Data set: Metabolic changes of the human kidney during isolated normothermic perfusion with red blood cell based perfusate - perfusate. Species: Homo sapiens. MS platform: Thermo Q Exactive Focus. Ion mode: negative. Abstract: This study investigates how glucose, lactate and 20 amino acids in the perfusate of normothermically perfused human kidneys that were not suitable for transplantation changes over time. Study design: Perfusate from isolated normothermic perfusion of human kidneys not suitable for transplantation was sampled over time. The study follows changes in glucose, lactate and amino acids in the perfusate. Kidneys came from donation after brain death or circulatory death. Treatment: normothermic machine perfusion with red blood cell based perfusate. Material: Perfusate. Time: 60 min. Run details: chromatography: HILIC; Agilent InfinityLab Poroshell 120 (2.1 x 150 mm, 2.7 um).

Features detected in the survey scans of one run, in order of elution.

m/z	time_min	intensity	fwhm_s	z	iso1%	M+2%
202.948	11.63	7.8e4	3	-	-	-
288.083	11.63	3.7e4	2	-	-	-
679.124	11.64	5.8e4	2	-	-	-
72.993	11.64	3.3e4	2	-	-	-
560.020	11.65	4.7e4	3	-	-	-
258.944	11.65	7.2e4	2	-	-	-
584.976	11.66	1.2e5	2	-	-	-
270.908	11.67	1.6e5	8	-	-	-
212.913	11.67	1.3e5	6	-	-	-
450.845	11.67	1.2e5	3	-	-	-
446.027	11.67	9.4e4	3	-	-	-
124.040	11.67	7.5e4	3	-	-	-
147.030	11.68	2.6e5	26	-	-	-
133.014	11.68	2.5e5	15	-	-	-
260.077	11.68	1.1e5	3	-	-	-
173.282	11.69	2.5e5	7	-	-	-
195.935	11.69	2.4e5	3	-	-	-
176.655	11.69	2.3e5	7	-	-	-
467.047	11.69	2.3e5	13	-	-	-
149.009	11.69	1.4e5	7	-	-	-
640.003	11.69	1.3e5	14	-	-	-
130.087	11.69	9.4e4	2	-	-	-
118.998	11.69	9.4e4	7	-	-	-
350.050	11.69	8.7e4	4	-	-	-
76.979	11.70	2.3e5	2	-	-	-
202.988	11.70	1.9e5	4	-	-	-
889.795	11.70	1.8e5	3	-	-	-
348.865	11.70	1.2e5	4	-	-	-
394.872	11.70	8.7e4	7	-	-	-
93.982	11.71	1.4e5	13	-	-	-
79.966	11.71	6.6e4	2	-	-	-
177.964	11.72	1.9e5	4	-	-	-
584.799	11.72	1.8e5	2	-	-	-
252.944	11.72	1.1e5	3	-	-	-
86.975	11.72	2.4e5	6	-	-	-
199.957	11.72	2.1e5	5	-	-	-
624.860	11.72	1.9e5	9	-	-	-
554.844	11.73	2.1e5	8	-	-	-
548.845	11.73	1.8e5	13	-	-	-
467.363	11.73	1.7e5	8	-	-	-
350.049	11.73	1.5e5	1	-	-	-
115.076	11.73	8.2e4	7	-	-	-
724.828	11.74	2.6e5	10	-	-	-
353.927	11.74	2.2e5	10	-	-	-
889.794	11.74	2.2e5	8	-	-	-
615.368	11.74	1.8e5	8	-	-	-
538.858	11.74	1.3e5	5	-	-	-
819.872	11.74	2.2e5	8	-	-	-
388.867	11.75	2.1e5	10	-	-	-
234.975	11.75	2.0e5	19	-	-	-
76.978	11.75	1.4e5	8	-	-	-
935.892	11.76	1.5e5	9	-	-	-
70.419	11.76	1.2e5	13	-	-	-
79.966	11.76	8.1e4	2	-	-	-
759.935	11.76	2.6e5	18	-	-	-
466.863	11.76	2.6e5	8	-	-	-
205.035	11.76	2.2e5	7	-	-	-
121.039	11.76	2.2e5	183	-	-	-
534.870	11.76	1.8e5	13	-	-	-
636.823	11.76	1.5e5	4	-	-	-
890.776	11.76	1.2e5	2	-	-	-
348.865	11.76	1.1e5	6	-	-	-
88.040	11.76	1.0e5	3	-	-	-
111.009	11.77	1.9e5	15	-	-	-
366.983	11.77	1.8e5	18	-	-	-
1001.786	11.77	1.6e5	3	-	-	-
252.944	11.77	1.6e5	10	-	-	-
643.410	11.78	2.7e5	9	-	-	-
819.286	11.78	1.3e5	2	-	-	-
76.979	11.78	2.6e5	8	-	-	-
639.006	11.78	2.6e5	18	-	-	-
568.840	11.78	2.3e5	12	-	-	-
199.957	11.78	2.0e5	12	-	-	-
731.893	11.78	1.8e5	11	-	-	-
584.976	11.78	1.7e5	8	-	-	-
943.135	11.78	1.2e5	3	-	-	-
643.911	11.78	9.2e4	3	-	-	-
704.850	11.79	2.5e5	8	-	-	-
173.281	11.79	2.3e5	4	-	-	-
879.308	11.79	2.0e5	4	-	-	-
394.873	11.79	1.8e5	3	-	-	-
802.799	11.80	1.4e5	6	-	-	-
394.837	11.80	2.7e5	13	-	-	-
801.816	11.80	1.9e5	8	-	-	-
177.040	11.80	1.9e5	10	-	-	-
626.838	11.80	1.8e5	15	-	-	-
534.071	11.80	1.6e5	11	-	-	-
974.275	11.80	1.3e5	14	-	-	-
176.655	11.81	2.3e5	11	-	-	-
813.963	11.81	2.2e5	5	-	-	-
446.027	11.81	1.8e5	5	-	-	-
450.845	11.81	1.5e5	13	-	-	-
703.348	11.81	2.6e5	8	-	-	-
172.901	11.81	1.7e5	3	-	-	-
907.852	11.81	1.7e5	8	-	-	-
403.832	11.82	1.8e5	18	-	-	-
201.412	11.83	1.9e5	2	-	-	-
205.035	11.83	1.6e5	10	-	-	-
131.071	11.83	9.6e4	3	-	-	-
445.034	11.84	2.3e5	17	-	-	-
176.182	11.84	2.2e5	3	-	-	-
890.777	11.84	8.9e4	2	-	-	-
76.979	11.85	2.1e5	8	-	-	-
174.906	11.85	2.5e5	4	-	-	-
570.800	11.85	2.3e5	5	-	-	-
412.847	11.85	1.3e5	10	-	-	-
585.972	11.85	9.2e4	3	-	-	-
105.019	11.86	1.5e5	14	-	-	-
624.860	11.86	1.0e5	4	-	-	-
394.872	11.86	9.2e4	2	-	-	-
276.880	11.86	9.6e4	13	-	-	-
101.061	11.86	8.4e4	2	-	-	-
727.793	11.87	7.9e4	2	-	-	-
118.999	11.87	6.7e4	11	-	-	-
357.910	11.88	1.6e5	14	-	-	-
268.938	11.88	1.3e5	9	-	-	-
320.062	11.88	1.0e5	6	-	-	-
342.938	11.88	1.4e5	7	-	-	-
446.027	11.89	1.3e5	4	-	-	-
159.894	11.89	1.1e5	12	-	-	-
731.893	11.89	8.6e4	2	-	-	-
312.965	11.89	8.1e4	3	-	-	-
174.908	11.89	2.0e5	4	-	-	-
162.894	11.89	1.6e5	12	-	-	-
201.026	11.89	1.2e5	22	-	-	-
161.046	11.89	7.5e4	4	-	-	-
124.040	11.90	7.3e4	3	-	-	-
116.071	11.90	7.0e4	9	-	-	-
196.914	11.90	2.0e5	16	-	-	-
164.011	11.90	1.7e5	6	-	-	-
78.956	11.91	1.7e5	2	-	-	-
584.798	11.91	8.6e4	3	-	-	-
324.936	11.91	6.9e4	5	-	-	-
348.817	11.91	1.2e5	3	-	-	-
313.356	11.91	1.1e5	4	-	-	-
294.890	11.91	7.3e4	8	-	-	-
348.105	11.92	1.6e5	7	-	-	-
173.283	11.92	1.4e5	5	-	-	-
332.084	11.92	1.3e5	37	-	-	-
360.957	11.92	8.2e4	7	-	-	-
703.346	11.93	4.4e4	2	-	-	-
350.741	11.94	2.3e5	2	-	-	-
85.029	11.94	1.1e5	30	-	-	-
436.884	11.94	7.3e4	5	-	-	-
171.103	11.95	1.1e5	11	-	-	-
193.911	11.95	1.1e5	13	-	-	-
233.155	11.95	1.0e5	37	-	-	-
294.999	11.95	8.5e4	5	-	-	-
119.069	11.95	5.7e4	13	-	-	-
235.923	11.96	8.5e4	5	-	-	-
302.836	11.96	6.2e4	2	-	-	-
96.960	11.96	6.2e4	5	-	-	-
889.798	11.96	5.6e4	3	-	-	-
156.895	11.96	1.7e5	9	-	-	-
626.838	11.96	8.6e4	4	-	-	-
143.071	11.96	7.9e4	10	-	-	-
704.850	11.96	6.2e4	2	-	-	-
254.371	11.96	6.2e4	6	-	-	-
350.748	11.97	1.6e5	4	-	-	-
166.023	11.97	5.9e4	3	-	-	-
206.943	11.97	7.5e4	3	-	-	-
119.000	11.97	5.6e4	17	-	-	-
902.749	11.97	5.0e4	2	-	-	-
351.090	11.98	1.3e5	3	-	-	-
378.912	11.98	6.1e4	7	-	-	-
373.905	11.98	5.3e4	5	-	-	-
129.092	11.98	6.9e4	8	-	-	-
306.875	11.99	2.0e5	11	-	-	-
348.817	11.99	1.3e5	1	-	-	-
612.757	11.99	4.0e4	3	-	-	-
306.376	11.99	1.4e5	12	-	-	-
164.011	12.00	1.0e5	11	-	-	-
205.035	12.01	6.8e4	2	-	-	-
313.356	12.01	6.4e4	5	-	-	-
123.989	12.01	5.0e4	5	-	-	-
176.655	12.01	8.6e4	3	-	-	-
157.087	12.01	6.8e4	6	-	-	-
446.027	12.01	6.4e4	6	-	-	-
171.140	12.02	1.0e5	3	-	-	-
173.282	12.02	8.7e4	3	-	-	-
168.050	12.02	8.5e4	12	-	-	-
98.967	12.02	3.9e4	7	-	-	-
96.986	12.02	3.0e4	3	-	-	-
84.009	12.02	8.1e4	4	-	-	-
152.035	12.02	6.9e4	6	-	-	-
136.991	12.02	5.9e4	24	-	-	-
182.094	12.03	1.0e5	5	-	-	-
177.964	12.03	9.2e4	5	-	-	-
366.044	12.03	4.1e4	4	-	-	-
570.800	12.03	6.9e4	3	-	-	-
394.873	12.03	6.3e4	2	-	-	-
236.972	12.03	4.8e4	2	-	-	-
125.900	12.03	4.6e4	3	-	-	-
127.001	12.03	3.5e4	2	-	-	-
897.784	12.04	1.1e5	1	-	-	-
194.410	12.04	9.4e4	15	-	-	-
809.804	12.04	9.0e4	10	-	-	-
119.070	12.04	5.9e4	7	-	-	-
582.803	12.04	4.9e4	5	-	-	-
393.857	12.04	8.3e4	10	-	-	-
85.999	12.04	3.5e4	9	-	-	-
721.824	12.05	8.4e4	10	-	-	-
171.139	12.05	6.9e4	3	-	-	-
117.004	12.05	1.3e5	32	-	-	-
633.843	12.05	1.1e5	10	-	-	-
157.087	12.05	6.9e4	3	-	-	-
234.379	12.05	3.9e4	3	-	-	-
343.820	12.05	3.4e4	2	-	-	-
351.091	12.06	7.0e4	4	-	-	-
428.103	12.06	3.7e4	3	-	-	-
111.020	12.07	4.6e4	9	-	-	-
308.877	12.07	4.5e4	2	-	-	-
740.802	12.07	2.1e5	12	1	19	-
414.980	12.08	1.6e5	13	-	-	-
394.882	12.08	4.9e4	2	-	-	-
122.023	12.08	3.9e4	5	-	-	-
79.957	12.08	3.6e4	2	-	-	-
307.876	12.09	1.6e5	11	-	-	-
566.840	12.09	1.4e5	13	-	-	-
916.761	12.09	8.4e4	5	-	-	-
176.655	12.09	7.3e4	3	-	-	-
253.032	12.09	5.4e4	9	-	-	-
315.254	12.09	4.0e4	3	-	-	-
373.906	12.09	3.7e4	2	-	-	-
139.081	12.09	3.6e4	7	-	-	-
847.760	12.09	3.7e4	7	-	-	-
99.006	12.10	1.4e5	11	-	-	-
173.282	12.10	8.5e4	6	-	-	-
203.914	12.10	7.8e4	3	-	-	-
565.844	12.10	6.7e4	11	-	-	-
311.352	12.10	5.8e4	8	-	-	-
165.040	12.10	5.7e4	4	-	-	-
149.072	12.10	4.1e4	3	-	-	-
257.240	12.10	3.1e4	3	-	-	-
120.012	12.10	4.1e4	5	-	-	-
797.889	12.11	6.1e4	10	-	-	-
545.862	12.11	3.7e4	4	-	-	-
117.056	12.11	3.3e4	2	-	-	-
182.094	12.11	7.7e4	1	-	-	-
486.854	12.11	4.3e4	5	-	-	-
484.026	12.11	3.7e4	2	-	-	-
954.714	12.11	3.7e4	3	-	-	-
366.045	12.11	3.0e4	3	-	-	-
241.012	12.12	1.1e5	14	-	-	-
123.022	12.12	1.1e5	33	-	-	-
281.248	12.12	5.3e4	23	-	-	-
140.012	12.12	5.1e4	13	-	-	-
125.900	12.12	4.4e4	5	-	-	-
174.907	12.13	1.0e5	16	-	-	-
621.930	12.13	6.9e4	11	-	-	-
128.951	12.13	5.3e4	15	-	-	-
113.024	12.13	2.9e4	5	-	-	-
481.988	12.14	8.2e4	10	-	-	-
171.139	12.14	7.9e4	6	-	-	-
274.938	12.14	5.0e4	13	-	-	-
154.966	12.15	4.4e4	16	-	-	-
83.033	12.15	3.2e4	14	-	-	-
828.782	12.15	7.7e4	9	-	-	-
452.937	12.15	5.5e4	12	-	-	-
79.957	12.15	5.2e4	6	-	-	-
287.082	12.16	2.1e5	21	-	-	-
176.183	12.16	5.8e4	3	-	-	-
160.969	12.16	5.6e4	5	-	-	-
250.145	12.16	5.1e4	19	-	-	-
219.175	12.16	4.7e4	8	-	-	-
96.977	12.16	3.0e4	5	-	-	-
290.890	12.16	2.2e5	16	-	-	-
467.047	12.16	1.0e5	12	-	-	-
583.819	12.16	8.1e4	4	-	-	-
182.094	12.16	7.3e4	3	-	-	-
759.780	12.16	6.0e4	5	-	-	-
205.160	12.16	5.8e4	17	-	-	-
248.973	12.16	3.4e4	9	-	-	-
652.822	12.17	6.4e4	8	-	-	-
327.839	12.17	5.9e4	7	-	-	-
181.071	12.17	5.5e4	5	-	-	-
258.944	12.17	3.2e4	6	-	-	-
245.015	12.18	4.2e4	2	-	-	-
276.972	12.19	9.1e4	13	-	-	-
501.000	12.19	7.0e4	4	-	-	-
309.900	12.19	6.7e4	14	-	-	-
430.833	12.19	4.8e4	13	-	-	-
125.900	12.19	4.8e4	4	-	-	-
778.757	12.19	8.1e4	11	-	-	-
182.094	12.19	7.4e4	3	-	-	-
342.316	12.19	6.9e4	7	-	-	-
151.051	12.19	4.0e4	3	-	-	-
332.871	12.19	3.6e4	3	-	-	-
366.044	12.19	3.3e4	3	-	-	-
640.752	12.20	1.0e5	11	-	-	-
537.954	12.20	3.3e4	9	-	-	-
389.881	12.20	1.7e5	15	-	-	-
167.057	12.20	1.1e5	29	-	-	-
194.946	12.20	9.5e4	13	-	-	-
675.961	12.20	6.9e4	11	-	-	-
199.170	12.20	6.6e4	4	-	-	-
172.958	12.20	6.5e4	12	-	-	-
119.976	12.20	4.2e4	11	-	-	-
214.916	12.21	2.2e5	16	-	-	-
384.056	12.21	1.9e5	14	-	-	-
408.866	12.21	1.6e5	10	-	-	-
250.868	12.21	1.4e5	12	-	-	-
445.079	12.21	8.4e4	13	-	-	-
103.004	12.21	8.3e4	22	-	-	-
168.050	12.21	6.8e4	3	-	-	-
446.074	12.21	6.5e4	12	-	-	-
173.743	12.21	6.0e4	5	-	-	-
386.035	12.21	5.3e4	13	-	-	-
351.094	12.21	4.3e4	8	-	-	-
144.973	12.21	4.0e4	7	-	-	-
486.854	12.21	3.4e4	8	-	-	-
642.750	12.21	3.3e4	7	-	-	-
145.051	12.21	3.1e4	5	-	-	-
139.994	12.21	8.3e4	9	-	-	-
406.876	12.21	3.2e4	9	-	-	-
174.900	12.22	1.0e5	2	-	-	-
157.043	12.22	8.1e4	9	-	-	-
482.033	12.22	3.5e4	10	-	-	-
344.319	12.22	9.1e4	13	-	-	-
184.994	12.22	4.4e4	4	-	-	-
348.845	12.23	9.6e4	10	-	-	-
410.845	12.23	7.7e4	8	-	-	-
123.056	12.23	7.4e4	16	-	-	-
287.397	12.23	6.3e4	9	-	-	-
501.995	12.23	6.3e4	12	-	-	-
157.087	12.23	6.2e4	7	-	-	-
671.800	12.23	4.8e4	12	-	-	-
153.992	12.23	3.6e4	7	-	-	-
156.893	12.24	7.8e4	10	-	-	-
597.974	12.24	5.4e4	10	-	-	-
95.986	12.24	4.8e4	12	-	-	-
350.747	12.24	4.3e4	4	-	-	-
255.971	12.24	4.2e4	8	-	-	-
123.989	12.24	3.9e4	18	-	-	-
370.866	12.24	3.9e4	10	-	-	-
346.856	12.24	1.3e5	10	-	-	-
123.902	12.24	1.1e5	29	-	-	-
258.918	12.24	8.1e4	12	-	-	-
296.874	12.24	7.0e4	7	-	-	-
466.787	12.24	6.5e4	8	-	-	-
256.966	12.24	5.4e4	5	-	-	-
87.045	12.24	5.4e4	7	-	-	-
678.707	12.24	4.8e4	8	-	-	-
816.712	12.24	4.5e4	12	-	-	-
199.957	12.24	4.5e4	3	-	-	-
290.934	12.24	4.5e4	11	-	-	-
560.777	12.24	3.9e4	5	-	-	-
276.880	12.24	3.9e4	5	-	-	-
141.092	12.24	3.8e4	5	-	-	-
444.796	12.24	3.7e4	10	-	-	-
446.822	12.24	3.3e4	3	-	-	-
265.147	12.24	3.2e4	3	-	-	-
187.107	12.25	8.6e4	13	-	-	-
236.861	12.25	4.6e4	7	-	-	-
86.975	12.25	4.4e4	11	-	-	-
386.053	12.25	3.9e4	5	-	-	-
312.869	12.25	1.6e5	11	-	-	-
160.949	12.25	1.4e5	15	-	-	-
121.040	12.25	1.1e5	2	-	-	-
311.893	12.25	9.4e4	13	-	-	-
196.926	12.25	6.7e4	4	-	-	-
171.006	12.25	5.6e4	12	-	-	-
122.033	12.25	3.5e4	13	-	-	-
248.889	12.26	5.8e4	9	-	-	-
125.900	12.26	4.8e4	4	-	-	-
212.957	12.26	1.6e5	11	-	-	-
130.087	12.26	7.9e4	24	-	-	-
168.050	12.26	6.6e4	3	-	-	-
186.077	12.26	5.9e4	4	-	-	-
288.083	12.26	3.4e4	3	-	-	-
88.012	12.26	3.0e4	5	-	-	-
192.957	12.27	2.7e5	14	-	-	-
294.903	12.27	7.4e4	8	-	-	-
343.820	12.27	6.6e4	6	-	-	-
252.944	12.27	5.3e4	5	-	-	-
196.895	12.27	4.9e4	7	-	-	-
562.765	12.27	4.2e4	7	-	-	-
245.015	12.27	4.1e4	11	-	-	-
854.666	12.27	3.1e4	3	-	-	-
399.838	12.27	3.1e4	6	-	-	-
111.947	12.28	5.9e4	12	-	-	-
75.009	12.28	3.0e4	5	-	-	-
139.975	12.28	1.4e5	15	-	-	-
168.050	12.28	6.6e4	3	-	-	-
352.944	12.28	5.7e4	10	-	-	-
207.014	12.29	4.9e4	6	-	-	-
202.036	12.29	4.1e4	3	-	-	-
144.111	12.29	3.8e4	2	-	-	-
446.027	12.29	2.9e4	8	-	-	-
160.968	12.30	6.2e4	7	-	-	-
157.087	12.30	5.9e4	2	-	-	-
224.096	12.30	5.4e4	9	-	-	-
139.081	12.30	3.4e4	9	-	-	-
153.992	12.30	3.4e4	4	-	-	-
176.655	12.30	5.8e4	5	-	-	-
138.013	12.31	1.5e5	36	-	-	-
116.959	12.31	8.5e4	13	-	-	-
173.282	12.31	5.5e4	5	-	-	-
230.913	12.31	4.1e4	2	-	-	-
79.957	12.31	3.6e4	6	-	-	-
